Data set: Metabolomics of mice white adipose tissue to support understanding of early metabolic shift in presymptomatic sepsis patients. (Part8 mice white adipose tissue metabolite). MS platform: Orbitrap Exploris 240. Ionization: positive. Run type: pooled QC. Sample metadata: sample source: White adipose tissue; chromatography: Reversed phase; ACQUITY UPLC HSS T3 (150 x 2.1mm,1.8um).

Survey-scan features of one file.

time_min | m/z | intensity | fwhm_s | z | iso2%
8.16 | 243.243 | 2.3e5 | 3 | - | -
8.16 | 201.128 | 2.3e5 | 5 | - | -
8.16 | 272.258 | 1.5e5 | 3 | - | -
8.16 | 604.370 | 1.3e5 | 3 | - | -
8.16 | 153.091 | 1.3e5 | 41 | - | -
8.16 | 151.112 | 1.3e5 | 13 | - | -
8.16 | 211.206 | 1.2e5 | 5 | - | -
8.16 | 810.600 | 1.2e5 | 4 | - | -
8.16 | 195.102 | 1.2e5 | 4 | - | -
8.16 | 89.071 | 1.1e5 | 6 | - | -
8.16 | 280.162 | 9.2e4 | 3 | - | -
8.16 | 281.211 | 8.9e4 | 7 | - | -
8.16 | 253.216 | 8.6e4 | 3 | - | -
8.17 | 387.193 | 4.7e5 | 3 | - | -
8.17 | 182.009 | 2.2e5 | 3 | - | -
8.17 | 399.235 | 9.9e4 | 9 | - | -
8.17 | 177.164 | 8.8e4 | 3 | - | -
8.18 | 158.097 | 1.1e5 | 9 | - | -
8.18 | 205.122 | 1.0e5 | 4 | - | -
8.19 | 129.053 | 1.1e5 | 20 | - | -
8.19 | 98.096 | 1.1e5 | 38 | - | -
8.19 | 175.090 | 1.1e5 | 10 | - | -
8.19 | 199.133 | 9.9e4 | 5 | - | -
8.19 | 137.096 | 9.3e4 | 3 | - | -
8.19 | 195.174 | 8.0e4 | 3 | - | -
8.22 | 135.080 | 8.7e5 | 3 | - | -
8.22 | 311.128 | 6.7e5 | 3 | - | -
8.22 | 223.075 | 3.4e5 | 3 | - | -
8.22 | 356.186 | 3.0e5 | 3 | - | -
8.22 | 451.353 | 2.9e5 | 3 | - | -
8.22 | 252.172 | 2.9e5 | 3 | - | -
8.22 | 363.099 | 2.6e5 | 3 | - | -
8.22 | 125.096 | 1.3e5 | 38 | - | -
8.22 | 285.206 | 1.1e5 | 5 | - | -
8.22 | 165.091 | 1.0e5 | 9 | - | -
8.23 | 230.248 | 5.2e5 | 3 | - | -
8.23 | 217.162 | 2.7e5 | 9 | - | -
8.23 | 327.217 | 2.3e5 | 3 | - | -
8.23 | 344.243 | 2.2e5 | 3 | - | -
8.23 | 358.222 | 1.9e5 | 3 | - | -
8.23 | 115.039 | 1.3e5 | 9 | - | -
8.23 | 298.877 | 1.1e5 | 10 | - | -
8.23 | 225.132 | 1.0e5 | 37 | - | -
8.24 | 177.055 | 7.6e5 | 3 | - | -
8.24 | 237.080 | 3.7e5 | 5 | - | -
8.24 | 129.127 | 3.4e5 | 3 | - | -
8.24 | 167.091 | 2.3e5 | 60 | - | -
8.24 | 150.027 | 1.3e5 | 3 | - | -
8.25 | 251.128 | 4.4e5 | 3 | - | -
8.25 | 203.143 | 2.9e5 | 5 | - | -
8.25 | 193.122 | 1.2e5 | 10 | - | -
8.26 | 645.401 | 8.5e5 | 3 | - | -
8.26 | 239.162 | 8.5e5 | 5 | - | -
8.26 | 304.300 | 7.4e5 | 3 | - | -
8.26 | 263.081 | 4.3e5 | 4 | - | -
8.26 | 113.096 | 1.2e5 | 21 | - | -
8.26 | 91.054 | 1.1e5 | 16 | - | -
8.27 | 229.143 | 7.1e5 | 3 | - | -
8.27 | 99.008 | 3.8e5 | 3 | - | -
8.27 | 580.365 | 3.7e5 | 3 | - | -
8.27 | 353.049 | 3.1e5 | 3 | - | -
8.27 | 342.170 | 2.4e5 | 3 | - | -
8.27 | 343.209 | 2.4e5 | 3 | - | -
8.27 | 173.078 | 2.1e5 | 58 | - | -
8.27 | 233.060 | 1.5e5 | 3 | - | -
8.27 | 296.220 | 1.4e5 | 3 | - | -
8.27 | 301.141 | 1.3e5 | 40 | - | -
8.27 | 425.363 | 1.2e5 | 12 | - | -
8.27 | 123.092 | 9.4e4 | 40 | - | -
8.27 | 99.044 | 8.7e4 | 7 | - | -
8.27 | 179.143 | 8.6e4 | 5 | - | -
8.28 | 447.283 | 6.9e5 | 3 | - | -
8.28 | 299.078 | 6.3e5 | 3 | - | -
8.28 | 430.888 | 5.5e5 | 3 | - | -
8.28 | 432.885 | 3.9e5 | 3 | - | -
8.28 | 346.135 | 3.6e5 | 3 | - | -
8.28 | 281.051 | 3.2e5 | 3 | - | -
8.28 | 225.043 | 3.0e5 | 3 | - | -
8.28 | 243.195 | 2.4e5 | 8 | - | -
8.28 | 452.870 | 2.2e5 | 3 | - | -
8.28 | 466.293 | 1.9e5 | 3 | - | -
8.28 | 116.107 | 1.8e5 | 57 | - | -
8.28 | 251.047 | 1.7e5 | 61 | - | -
8.28 | 272.222 | 1.3e5 | 3 | - | -
8.29 | 268.227 | 7.8e5 | 4 | - | -
8.29 | 700.427 | 5.2e5 | 3 | 1 | -
8.29 | 788.479 | 4.3e5 | 3 | - | -
8.29 | 832.506 | 3.6e5 | 3 | - | -
8.29 | 290.209 | 2.7e5 | 5 | - | -
8.29 | 251.200 | 2.6e5 | 56 | - | -
8.29 | 183.078 | 1.3e5 | 56 | - | -
8.29 | 248.900 | 1.1e5 | 40 | - | -
8.29 | 117.091 | 1.1e5 | 36 | - | -
8.30 | 304.191 | 1.8e5 | 3 | - | -
8.30 | 226.951 | 1.5e5 | 55 | - | -
8.30 | 221.190 | 1.0e5 | 5 | - | -
8.31 | 325.201 | 6.5e5 | 3 | - | -
8.31 | 297.204 | 5.8e5 | 70 | - | -
8.31 | 689.427 | 5.2e5 | 3 | 2 | -
8.31 | 382.837 | 2.5e5 | 61 | - | -
8.31 | 447.346 | 1.6e5 | 53 | - | -
8.31 | 733.452 | 1.5e5 | 3 | - | -
8.31 | 267.925 | 1.5e5 | 55 | - | -
8.31 | 553.407 | 8.7e4 | 3 | - | -
8.32 | 667.414 | 8.5e5 | 3 | 2 | -
8.32 | 185.154 | 4.1e5 | 4 | - | -
8.32 | 167.143 | 4.0e5 | 4 | - | -
8.32 | 337.271 | 3.7e5 | 12 | - | -
8.32 | 567.364 | 3.4e5 | 4 | - | -
8.32 | 711.440 | 2.6e5 | 4 | 2 | -
8.32 | 279.195 | 2.5e5 | 3 | - | -
8.32 | 267.157 | 1.9e5 | 3 | - | -
8.32 | 725.522 | 1.5e5 | 16 | - | -
8.34 | 265.156 | 2.0e5 | 3 | - | -
8.34 | 107.085 | 1.9e5 | 16 | - | -
8.34 | 244.227 | 1.8e5 | 5 | - | -
8.34 | 172.153 | 1.2e5 | 53 | - | -
8.34 | 281.210 | 1.1e5 | 9 | - | -
8.35 | 310.201 | 7.9e5 | 3 | - | -
8.35 | 135.117 | 6.2e5 | 4 | - | -
8.35 | 153.127 | 5.1e5 | 4 | - | -
8.35 | 237.185 | 2.4e5 | 31 | - | -
8.35 | 121.101 | 1.9e5 | 12 | - | -
8.35 | 151.148 | 1.9e5 | 7 | - | -
8.35 | 97.065 | 1.4e5 | 44 | - | -
8.35 | 223.206 | 1.4e5 | 6 | - | -
8.35 | 315.289 | 1.3e5 | 7 | - | -
8.35 | 179.107 | 1.0e5 | 40 | - | -
8.35 | 230.183 | 8.8e4 | 5 | - | -
8.36 | 272.258 | 7.3e5 | 3 | - | -
8.36 | 221.117 | 5.2e5 | 4 | - | -
8.36 | 920.558 | 5.1e5 | 3 | 1 | -
8.36 | 315.157 | 2.9e5 | 3 | - | -
8.36 | 277.180 | 2.8e5 | 5 | - | -
8.36 | 460.781 | 2.6e5 | 11 | - | -
8.36 | 964.585 | 2.1e5 | 3 | 1 | -
8.36 | 189.978 | 1.2e5 | 41 | - | -
8.36 | 271.227 | 1.1e5 | 5 | - | -
8.36 | 335.220 | 1.0e5 | 6 | - | -
8.37 | 876.531 | 8.1e5 | 3 | 1 | -
8.37 | 307.248 | 3.3e5 | 5 | - | -
8.37 | 416.756 | 3.0e5 | 3 | - | -
8.37 | 115.039 | 1.9e5 | 5 | - | -
8.37 | 600.698 | 1.3e5 | 3 | - | -
8.37 | 84.081 | 1.2e5 | 47 | - | -
8.37 | 512.795 | 1.2e5 | 7 | - | -
8.37 | 280.162 | 1.0e5 | 33 | - | -
8.37 | 288.922 | 1.0e5 | 26 | - | -
8.37 | 548.504 | 9.4e4 | 30 | - | -
8.37 | 366.865 | 8.9e4 | 26 | - | -
8.38 | 175.096 | 7.8e5 | 3 | - | -
8.38 | 403.257 | 6.2e5 | 4 | 2 | -
8.38 | 101.023 | 4.9e5 | 3 | - | -
8.38 | 211.169 | 4.8e5 | 8 | - | -
8.38 | 119.034 | 4.0e5 | 3 | - | -
8.38 | 269.173 | 3.6e5 | 3 | - | -
8.38 | 392.243 | 2.5e5 | 3 | - | -
8.38 | 157.086 | 2.4e5 | 2 | - | -
8.38 | 394.743 | 2.4e5 | 3 | - | -
8.38 | 99.080 | 1.0e5 | 17 | - | -
8.39 | 480.296 | 6.4e5 | 3 | - | -
8.39 | 436.269 | 3.8e5 | 3 | - | -
8.39 | 440.278 | 3.1e5 | 3 | - | -
8.39 | 87.077 | 2.1e5 | 10 | - | -
8.39 | 336.931 | 2.0e5 | 57 | - | -
8.39 | 683.294 | 1.7e5 | 55 | - | -
8.39 | 358.222 | 1.7e5 | 3 | - | -
8.39 | 222.112 | 1.7e5 | 60 | - | -
8.39 | 255.158 | 9.2e4 | 7 | - | -
8.40 | 368.425 | 1.1e5 | 24 | - | -
8.41 | 478.293 | 4.3e5 | 3 | - | -
8.41 | 367.257 | 4.2e5 | 3 | - | -
8.41 | 295.226 | 1.5e5 | 32 | - | -
8.41 | 281.117 | 1.4e5 | 3 | - | -
8.41 | 181.122 | 1.2e5 | 30 | - | -
8.42 | 104.071 | 1.2e5 | 5 | - | -
8.42 | 175.090 | 9.2e4 | 28 | - | -
8.43 | 183.102 | 4.9e5 | 5 | - | -
8.43 | 256.191 | 4.8e5 | 3 | - | -
8.43 | 296.222 | 3.3e5 | 3 | - | -
8.43 | 330.227 | 2.9e5 | 3 | - | -
8.43 | 86.060 | 2.5e5 | 4 | - | -
8.43 | 165.091 | 2.2e5 | 5 | - | -
8.43 | 216.196 | 1.9e5 | 3 | - | -
8.43 | 233.154 | 1.6e5 | 5 | - | -
8.45 | 310.201 | 8.4e5 | 3 | - | -
8.45 | 205.159 | 8.3e5 | 3 | - | -
8.45 | 135.080 | 4.6e5 | 3 | - | -
8.45 | 368.301 | 3.7e5 | 3 | - | -
8.45 | 211.206 | 9.7e4 | 21 | - | -
8.45 | 163.112 | 9.2e4 | 5 | - | -
8.45 | 188.128 | 7.3e4 | 8 | - | -
8.46 | 265.180 | 2.3e5 | 5 | - | -
8.46 | 450.771 | 1.7e5 | 8 | - | -
8.46 | 289.179 | 1.0e5 | 6 | - | -
8.47 | 301.249 | 7.0e5 | 3 | - | -
8.47 | 289.194 | 2.3e5 | 3 | - | -
8.47 | 111.080 | 8.0e4 | 4 | - | -
8.48 | 331.188 | 7.9e5 | 4 | 1 | -
8.48 | 165.055 | 4.4e5 | 3 | - | -
8.48 | 253.143 | 3.4e5 | 5 | - | -
8.48 | 197.081 | 2.7e5 | 3 | - | -
8.48 | 235.133 | 1.2e5 | 3 | - | -
8.48 | 163.148 | 1.2e5 | 7 | - | -
8.48 | 193.159 | 9.9e4 | 23 | - | -
8.48 | 84.044 | 8.1e4 | 9 | - | -
8.48 | 287.149 | 7.6e4 | 9 | - | -
8.48 | 252.159 | 7.5e4 | 3 | - | -
8.48 | 257.247 | 7.4e4 | 5 | - | -
8.48 | 139.112 | 7.3e4 | 5 | - | -
8.49 | 347.162 | 1.3e5 | 3 | - | -
8.49 | 378.813 | 1.3e5 | 51 | - | -
8.49 | 285.206 | 8.3e4 | 4 | - | -
8.49 | 175.148 | 7.9e4 | 6 | - | -
8.50 | 365.278 | 6.9e5 | 3 | - | -
8.50 | 240.232 | 4.4e5 | 3 | - | -
8.50 | 293.175 | 1.5e5 | 4 | - | -
8.50 | 444.807 | 1.3e5 | 42 | - | -
8.51 | 280.248 | 8.3e5 | 4 | - | -
8.51 | 186.185 | 4.0e5 | 3 | - | -
8.51 | 283.226 | 8.2e4 | 9 | - | -
8.51 | 193.143 | 7.3e4 | 19 | - | -
8.51 | 654.332 | 7.2e4 | 18 | - | -
8.52 | 238.144 | 6.7e5 | 3 | - | -
8.52 | 263.222 | 4.8e5 | 4 | - | -
8.52 | 320.243 | 4.1e5 | 7 | - | -
8.52 | 294.206 | 3.8e5 | 4 | - | -
8.52 | 315.135 | 3.6e5 | 3 | - | -
8.52 | 245.100 | 1.9e5 | 59 | - | -
8.52 | 130.963 | 1.5e5 | 55 | - | -
8.52 | 175.112 | 1.3e5 | 3 | - | -
8.52 | 98.079 | 1.0e5 | 18 | - | -
8.52 | 357.049 | 1.0e5 | 3 | - | -
8.52 | 565.567 | 8.2e4 | 9 | - | -
8.53 | 313.237 | 1.2e5 | 6 | - | -
8.53 | 215.164 | 1.2e5 | 5 | - | -
8.53 | 399.272 | 1.2e5 | 3 | - | -
8.53 | 103.075 | 1.1e5 | 13 | - | -
8.53 | 207.159 | 9.0e4 | 13 | - | -
8.53 | 273.185 | 8.3e4 | 22 | - | -
8.53 | 207.138 | 7.6e4 | 9 | - | -
8.54 | 230.211 | 3.8e5 | 4 | - | -
8.54 | 87.083 | 3.7e5 | 5 | - | -
8.54 | 367.245 | 1.6e5 | 3 | - | -
8.54 | 335.220 | 1.4e5 | 4 | - | -
8.54 | 298.877 | 1.1e5 | 30 | - | -
8.54 | 281.173 | 1.1e5 | 5 | - | -
8.54 | 309.242 | 9.7e4 | 5 | - | -
8.56 | 253.214 | 2.3e5 | 8 | - | -
8.56 | 594.396 | 2.0e5 | 3 | - | -
8.56 | 382.295 | 1.6e5 | 3 | - | -
8.56 | 327.253 | 1.5e5 | 6 | - | -
8.56 | 263.200 | 1.0e5 | 7 | - | -
8.56 | 142.159 | 1.0e5 | 3 | - | -
8.56 | 395.364 | 9.4e4 | 3 | - | -
8.56 | 472.780 | 7.8e4 | 5 | - | -
8.56 | 246.862 | 7.3e4 | 22 | - | -
8.57 | 332.251 | 8.6e4 | 22 | - | -
8.57 | 111.080 | 7.7e4 | 5 | - | -
8.58 | 339.216 | 1.2e5 | 3 | - | -
8.58 | 581.356 | 1.2e5 | 3 | - | -
8.58 | 603.369 | 7.9e4 | 3 | - | -
8.59 | 537.330 | 9.9e4 | 5 | - | -
8.59 | 129.053 | 8.6e4 | 14 | - | -
8.60 | 241.216 | 1.8e5 | 30 | - | -
8.60 | 559.342 | 1.2e5 | 4 | 2 | -
8.60 | 288.253 | 7.9e4 | 4 | - | -
8.61 | 256.300 | 8.3e5 | 5 | 1 | -
8.61 | 521.327 | 1.0e5 | 13 | - | -
8.61 | 67.054 | 7.4e4 | 11 | - | -
8.62 | 703.508 | 1.3e5 | 22 | - | -
8.62 | 364.834 | 9.1e4 | 28 | - | -
8.62 | 200.128 | 8.8e4 | 16 | - | -
8.63 | 115.038 | 3.0e5 | 7 | - | -
8.63 | 185.154 | 8.0e4 | 10 | - | -
8.63 | 188.128 | 7.9e4 | 9 | - | -
8.64 | 247.167 | 1.6e5 | 3 | - | -
8.64 | 207.174 | 1.5e5 | 18 | - | -
8.64 | 279.195 | 1.3e5 | 7 | - | -
8.64 | 512.795 | 8.5e4 | 13 | - | -
8.65 | 87.085 | 1.9e5 | 5 | - | -
8.65 | 337.246 | 1.8e5 | 5 | - | -
8.65 | 704.009 | 1.1e5 | 17 | - | -
8.65 | 332.331 | 1.0e5 | 3 | - | -
8.65 | 255.158 | 7.6e4 | 13 | - | -
8.65 | 109.065 | 7.6e4 | 15 | - | -
8.67 | 267.157 | 8.0e5 | 3 | - | -
8.67 | 189.112 | 6.9e5 | 3 | - | -
8.67 | 87.044 | 5.9e5 | 4 | - | -
8.67 | 129.055 | 5.9e5 | 3 | - | -
8.67 | 101.060 | 3.3e5 | 5 | - | -
8.67 | 316.321 | 2.4e5 | 3 | - | -
8.67 | 255.123 | 1.4e5 | 4 | - | -
8.67 | 323.221 | 1.2e5 | 3 | - | -
8.67 | 233.190 | 1.1e5 | 11 | - | -
8.67 | 499.314 | 1.0e5 | 17 | - | -
8.67 | 281.138 | 1.0e5 | 4 | - | -
8.68 | 353.266 | 3.2e5 | 60 | - | -
8.68 | 304.175 | 1.5e5 | 57 | - | -
8.68 | 424.282 | 1.0e5 | 3 | - | -
8.68 | 257.248 | 7.9e4 | 6 | - | -
8.69 | 698.263 | 2.5e5 | 56 | - | -
8.69 | 654.259 | 1.1e5 | 23 | - | -
8.69 | 298.207 | 9.0e4 | 18 | - | -
8.69 | 187.133 | 8.7e4 | 12 | - | -
8.69 | 372.893 | 8.5e4 | 20 | - | -
8.69 | 72.044 | 8.4e4 | 13 | - | -
8.69 | 532.710 | 8.0e4 | 11 | - | -
8.69 | 199.126 | 7.7e4 | 8 | - | -
8.69 | 403.233 | 7.5e4 | 9 | - | -
8.69 | 99.080 | 7.2e4 | 6 | - | -
8.70 | 332.279 | 5.6e5 | 3 | - | -
8.70 | 682.290 | 5.1e5 | 61 | - | -
8.70 | 297.242 | 5.1e5 | 4 | - | -
8.70 | 382.296 | 4.7e5 | 3 | - | -
8.70 | 337.235 | 4.6e5 | 3 | - | -
8.70 | 279.232 | 4.4e5 | 4 | - | -
8.70 | 315.253 | 3.5e5 | 3 | - | -
8.70 | 425.775 | 1.7e5 | 9 | 2 | -
8.70 | 265.216 | 8.5e4 | 7 | - | -
8.70 | 139.112 | 7.5e4 | 11 | - | -
8.70 | 297.279 | 7.4e4 | 7 | - | -
8.71 | 315.264 | 8.0e5 | 6 | 1 | -
8.71 | 181.159 | 1.7e5 | 4 | - | -
8.71 | 163.148 | 1.2e5 | 7 | - | -
8.71 | 467.301 | 8.7e4 | 6 | - | -
8.71 | 311.258 | 7.9e4 | 3 | - | -
8.72 | 102.128 | 1.1e5 | 28 | - | -
8.72 | 520.333 | 8.8e4 | 14 | - | -
8.72 | 392.287 | 7.9e4 | 20 | - | -
8.73 | 221.190 | 1.8e5 | 5 | - | -
8.73 | 291.253 | 9.1e4 | 22 | - | -
8.73 | 427.267 | 8.5e4 | 21 | - | -
8.74 | 288.253 | 5.5e5 | 4 | - | -
8.74 | 186.185 | 2.4e5 | 4 | - | -
8.74 | 310.236 | 1.5e5 | 3 | - | -
8.74 | 151.112 | 1.0e5 | 23 | - | -
8.75 | 343.154 | 1.3e5 | 3 | - | -
8.75 | 281.912 | 8.2e4 | 11 | - | -
8.76 | 161.096 | 5.2e5 | 4 | - | -
8.76 | 212.201 | 4.7e5 | 3 | - | -
8.76 | 219.174 | 4.6e5 | 5 | - | -
8.76 | 279.204 | 3.9e5 | 3 | - | -
8.76 | 98.984 | 3.6e5 | 3 | - | -
8.76 | 163.075 | 3.1e5 | 5 | - | -
8.76 | 155.047 | 2.0e5 | 3 | - | -
8.76 | 332.292 | 1.9e5 | 3 | - | -
8.76 | 193.122 | 1.7e5 | 3 | - | -
8.76 | 553.407 | 1.2e5 | 24 | - | -
8.76 | 119.086 | 9.9e4 | 7 | - | -
8.76 | 466.293 | 8.2e4 | 5 | - | -
8.78 | 177.127 | 3.5e5 | 3 | - | -
8.78 | 211.109 | 2.9e5 | 3 | - | -
8.78 | 331.284 | 2.2e5 | 51 | - | -
8.78 | 285.242 | 1.3e5 | 40 | - | -
8.78 | 228.232 | 1.3e5 | 42 | - | -
8.80 | 494.263 | 2.7e5 | 3 | - | -
8.81 | 824.625 | 8.8e5 | 3 | - | -
8.81 | 413.320 | 8.5e5 | 3 | - | -
8.81 | 843.768 | 8.4e5 | 3 | - | -
8.81 | 868.656 | 7.5e5 | 4 | 1 | -
8.81 | 513.244 | 6.9e5 | 4 | 1 | -
8.81 | 107.588 | 6.6e5 | 3 | - | -
8.81 | 646.436 | 6.5e5 | 3 | - | -
8.81 | 839.639 | 6.4e5 | 3 | - | -
8.81 | 840.641 | 5.8e5 | 3 | - | -
8.81 | 474.353 | 5.7e5 | 5 | - | -
8.81 | 394.303 | 5.5e5 | 3 | - | -
8.81 | 94.292 | 5.5e5 | 3 | - | -
8.81 | 431.319 | 5.1e5 | 3 | - | -
8.81 | 846.609 | 5.1e5 | 3 | - | -
8.81 | 613.169 | 4.8e5 | 5 | 1 | -
8.81 | 499.264 | 4.7e5 | 3 | - | -
8.81 | 807.622 | 4.4e5 | 3 | - | -
8.81 | 497.272 | 4.4e5 | 5 | - | -
8.81 | 684.386 | 4.0e5 | 3 | - | -
8.81 | 210.668 | 3.5e5 | 3 | - | -
8.81 | 91.961 | 3.4e5 | 3 | - | -
8.81 | 635.151 | 2.8e5 | 4 | - | -
8.81 | 535.226 | 2.3e5 | 4 | - | -
8.81 | 371.315 | 1.7e5 | 51 | - | -
8.82 | 213.148 | 8.9e5 | 5 | - | -
8.82 | 878.546 | 7.9e5 | 3 | - | -
8.82 | 657.428 | 7.3e5 | 3 | 2 | -
8.82 | 412.335 | 6.5e5 | 5 | - | -
8.82 | 457.358 | 6.3e5 | 5 | - | -
8.82 | 316.321 | 4.9e5 | 5 | - | -
8.82 | 503.290 | 3.9e5 | 5 | - | -
8.82 | 427.327 | 3.0e5 | 3 | - | -
8.82 | 673.396 | 2.9e5 | 3 | - | -
8.82 | 107.585 | 2.9e5 | 3 | - | -
8.82 | 426.322 | 2.7e5 | 3 | - | -
8.82 | 601.382 | 2.1e5 | 5 | - | -
8.83 | 267.172 | 6.3e5 | 4 | - | -
8.83 | 581.232 | 6.2e5 | 5 | - | -
8.83 | 452.279 | 3.1e5 | 5 | - | -
8.83 | 271.238 | 2.5e5 | 4 | - | -
8.84 | 366.285 | 6.9e5 | 4 | - | -
8.84 | 349.259 | 6.5e5 | 4 | - | -
8.84 | 548.452 | 1.5e5 | 5 | - | -
